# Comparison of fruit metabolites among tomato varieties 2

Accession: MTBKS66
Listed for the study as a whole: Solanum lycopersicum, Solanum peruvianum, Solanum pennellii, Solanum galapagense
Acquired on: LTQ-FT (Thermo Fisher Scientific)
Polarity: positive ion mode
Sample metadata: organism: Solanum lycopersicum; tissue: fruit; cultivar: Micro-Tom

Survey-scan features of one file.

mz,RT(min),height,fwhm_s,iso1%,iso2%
424.200,18.00,7.3e3,17,-,-
354.176,18.03,4.0e4,10,-,-
1119.729,18.03,1.2e4,30,-,-
610.304,18.03,5.7e3,18,-,-
322.168,18.06,1.8e4,12,-,-
627.156,18.06,1.4e4,12,-,-
1139.655,18.10,1.1e4,21,-,-
1118.724,18.13,2.1e4,34,-,-
198.185,18.13,1.6e4,24,-,-
1123.680,18.13,1.1e4,29,-,-
217.040,18.13,7.2e3,20,-,-
195.088,18.16,1.1e4,29,-,-
252.217,18.16,8.6e3,42,-,-
695.829,18.19,3.6e4,10,-,-
810.936,18.19,1.1e4,27,-,-
811.380,18.19,5.2e3,25,-,-
377.042,18.23,5.1e4,37,-,-
391.284,18.23,8.6e3,27,-,-
811.921,18.26,2.7e4,98,-,-
447.150,18.26,2.2e4,8,-,-
309.998,18.26,1.3e4,102,-,-
625.277,18.26,6.5e3,12,-,-
623.302,18.29,3.8e4,8,-,-
353.087,18.29,1.0e4,10,-,-
142.098,18.32,5.4e4,10,-,-
377.042,18.32,4.6e4,21,-,-
540.613,18.32,4.4e4,42,-,-
642.151,18.32,3.3e4,12,-,-
266.233,18.32,2.8e4,22,-,-
513.198,18.32,2.4e4,8,-,-
818.414,18.32,1.4e4,38,-,-
610.214,18.32,1.0e4,10,-,-
435.130,18.36,7.2e4,8,-,-
597.183,18.36,5.8e4,10,-,-
249.207,18.36,2.7e4,14,-,-
533.778,18.39,4.0e4,8,-,-
610.398,18.39,2.8e4,8,-,-
295.103,18.39,2.8e4,15,-,-
615.294,18.39,2.5e4,10,-,-
457.148,18.39,1.1e4,14,-,-
